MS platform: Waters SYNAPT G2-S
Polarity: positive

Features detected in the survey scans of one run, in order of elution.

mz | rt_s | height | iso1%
301.161 | 704 | 1.3e3 | -
213.146 | 704 | 1.0e3 | -
294.938 | 704 | 5.8e2 | -
802.800 | 704 | 5.4e2 | -
350.254 | 704 | 4.6e2 | -
401.141 | 704 | 4.5e2 | -
149.108 | 704 | 4.1e2 | -
161.107 | 704 | 3.5e2 | -
734.816 | 704 | 3.5e2 | -
251.125 | 704 | 3.4e2 | -
107.967 | 704 | 2.9e2 | -
782.145 | 704 | 2.9e2 | -
272.155 | 704 | 2.1e2 | -
640.442 | 708 | 1.2e3 | -
779.149 | 708 | 9.8e2 | 64
677.440 | 708 | 7.5e2 | -
758.215 | 708 | 7.1e2 | 73
396.870 | 708 | 2.8e2 | -
226.160 | 708 | 2.4e2 | -
373.120 | 712 | 1.4e3 | 22
135.003 | 712 | 6.3e2 | -
430.242 | 712 | 6.0e2 | -
464.859 | 712 | 3.6e2 | -
151.098 | 712 | 3.4e2 | -
370.871 | 712 | 3.0e2 | -
228.232 | 712 | 2.8e2 | -
373.218 | 715 | 6.1e2 | -
139.087 | 715 | 5.0e2 | -
220.110 | 715 | 4.9e2 | -
787.569 | 715 | 3.1e2 | -
172.152 | 715 | 1.7e2 | -
125.108 | 720 | 1.4e3 | -
261.130 | 720 | 1.1e3 | -
425.133 | 720 | 5.5e2 | -
150.977 | 720 | 4.9e2 | -
329.192 | 720 | 4.6e2 | -
758.226 | 720 | 4.5e2 | -
180.113 | 720 | 4.3e2 | -
389.097 | 720 | 4.1e2 | -
247.169 | 720 | 4.0e2 | -
371.127 | 720 | 3.6e2 | -
493.121 | 720 | 3.5e2 | -
166.950 | 720 | 2.8e2 | -
624.850 | 720 | 2.4e2 | -
244.122 | 720 | 1.8e2 | -
666.819 | 723 | 7.2e2 | -
485.302 | 723 | 7.0e2 | -
355.152 | 723 | 6.4e2 | -
259.117 | 723 | 6.3e2 | -
469.328 | 723 | 6.1e2 | -
792.768 | 723 | 4.2e2 | -
249.048 | 723 | 3.7e2 | -
273.131 | 723 | 3.4e2 | -
136.049 | 723 | 3.0e2 | -
447.888 | 723 | 2.2e2 | -
509.320 | 723 | 1.9e2 | -
650.846 | 728 | 8.7e2 | -
669.463 | 728 | 6.3e2 | -
262.181 | 728 | 5.3e2 | -
250.869 | 728 | 4.8e2 | -
824.716 | 728 | 3.0e2 | -
316.180 | 728 | 2.7e2 | -
286.209 | 728 | 2.4e2 | -
178.096 | 728 | 2.1e2 | -
666.985 | 732 | 5.4e2 | 88
377.120 | 732 | 5.2e2 | -
175.099 | 732 | 3.5e2 | -
199.095 | 732 | 3.3e2 | -
430.388 | 732 | 3.2e2 | -
292.072 | 732 | 3.0e2 | -
533.218 | 732 | 3.0e2 | -
834.740 | 732 | 2.7e2 | -
447.904 | 732 | 2.2e2 | -
271.188 | 736 | 9.1e2 | -
125.091 | 736 | 8.7e2 | -
420.884 | 736 | 7.3e2 | -
247.165 | 736 | 6.4e2 | -
226.158 | 736 | 4.9e2 | -
107.061 | 736 | 4.8e2 | -
274.097 | 736 | 4.5e2 | -
761.576 | 736 | 3.8e2 | -
259.150 | 736 | 3.7e2 | -
191.130 | 736 | 3.5e2 | -
104.071 | 736 | 3.4e2 | -
336.128 | 736 | 2.8e2 | -
120.081 | 736 | 2.5e2 | -
229.068 | 740 | 5.6e2 | -
376.218 | 740 | 4.6e2 | -
194.130 | 740 | 3.8e2 | -
438.856 | 740 | 3.8e2 | -
221.162 | 740 | 3.7e2 | -
400.217 | 740 | 3.5e2 | -
168.113 | 740 | 3.3e2 | -
692.830 | 740 | 2.0e2 | -
109.076 | 743 | 8.6e2 | -
130.065 | 743 | 6.6e2 | -
175.132 | 743 | 6.1e2 | -
831.677 | 743 | 4.9e2 | 65
155.154 | 743 | 4.6e2 | -
572.828 | 743 | 4.4e2 | -
167.119 | 743 | 4.0e2 | -
174.103 | 743 | 3.6e2 | -
630.786 | 743 | 3.6e2 | -
190.914 | 743 | 3.1e2 | -
846.702 | 743 | 3.1e2 | -
187.144 | 743 | 2.8e2 | -
256.262 | 743 | 2.2e2 | -
379.904 | 743 | 2.1e2 | -
110.072 | 748 | 8.8e2 | -
136.112 | 748 | 8.7e2 | -
290.072 | 748 | 7.0e2 | -
286.951 | 748 | 4.3e2 | -
329.230 | 748 | 3.8e2 | -
203.129 | 748 | 3.5e2 | -
262.113 | 748 | 3.3e2 | -
402.355 | 748 | 3.0e2 | -
182.191 | 748 | 2.9e2 | -
132.081 | 748 | 2.7e2 | -
141.102 | 748 | 2.5e2 | -
829.720 | 748 | 2.5e2 | -
259.165 | 748 | 2.1e2 | -
426.828 | 748 | 2.0e2 | -
136.076 | 748 | 1.9e2 | -
255.120 | 751 | 6.2e2 | -
787.581 | 751 | 6.0e2 | 52
380.898 | 751 | 3.6e2 | -
556.856 | 751 | 2.7e2 | -
745.595 | 751 | 2.2e2 | -
375.249 | 751 | 2.2e2 | -
614.175 | 756 | 8.5e2 | -
285.131 | 756 | 5.5e2 | -
280.095 | 756 | 4.7e2 | -
167.080 | 756 | 3.9e2 | -
214.253 | 756 | 3.1e2 | -
166.134 | 756 | 3.0e2 | -
401.143 | 756 | 2.8e2 | -
175.084 | 756 | 2.8e2 | -
557.094 | 756 | 2.7e2 | -
345.186 | 756 | 2.6e2 | -
465.171 | 756 | 2.6e2 | -
339.158 | 756 | 2.1e2 | -
192.175 | 756 | 1.9e2 | -
708.805 | 760 | 5.3e2 | -
421.146 | 760 | 4.9e2 | -
229.104 | 760 | 4.0e2 | -
118.066 | 760 | 3.1e2 | -
818.666 | 760 | 2.9e2 | -
154.098 | 760 | 2.2e2 | -
369.297 | 760 | 2.1e2 | -
191.029 | 760 | 2.0e2 | -
152.062 | 760 | 1.9e2 | -
315.177 | 764 | 9.9e2 | -
421.234 | 764 | 5.8e2 | -
166.108 | 764 | 4.8e2 | -
165.139 | 764 | 4.4e2 | -
153.114 | 764 | 4.4e2 | -
164.107 | 764 | 3.6e2 | -
352.101 | 764 | 3.2e2 | -
388.393 | 764 | 3.1e2 | -
122.072 | 764 | 2.8e2 | -
181.071 | 764 | 2.3e2 | -
144.081 | 768 | 6.7e2 | -
333.094 | 768 | 6.4e2 | -
216.129 | 768 | 5.6e2 | -
151.123 | 768 | 5.3e2 | -
272.153 | 768 | 3.0e2 | -
122.097 | 771 | 1.5e3 | -
261.131 | 771 | 1.1e3 | -
277.104 | 771 | 5.7e2 | -
307.188 | 771 | 2.8e2 | -
845.705 | 771 | 2.7e2 | -
215.089 | 776 | 8.5e2 | -
226.160 | 776 | 4.9e2 | -
264.845 | 776 | 3.7e2 | -
444.242 | 776 | 2.8e2 | -
429.319 | 776 | 2.4e2 | -
161.019 | 776 | 2.3e2 | -
312.361 | 776 | 2.3e2 | -
201.073 | 779 | 1.4e3 | -
289.126 | 779 | 5.5e2 | -
136.087 | 779 | 4.6e2 | -
148.113 | 779 | 4.4e2 | -
259.094 | 779 | 3.9e2 | -
329.226 | 779 | 3.4e2 | -
126.087 | 779 | 3.1e2 | -
395.240 | 779 | 2.3e2 | -
245.100 | 784 | 1.2e3 | -
271.151 | 784 | 1.1e3 | -
111.092 | 784 | 9.0e2 | -
329.157 | 784 | 3.2e2 | -
259.117 | 784 | 3.0e2 | -
199.094 | 784 | 2.9e2 | -
438.854 | 788 | 7.0e2 | -
399.178 | 788 | 6.8e2 | -
395.888 | 788 | 6.4e2 | -
149.082 | 788 | 5.1e2 | -
415.151 | 788 | 4.9e2 | -
305.156 | 788 | 3.9e2 | -
178.159 | 788 | 3.6e2 | -
248.870 | 792 | 1.6e3 | -
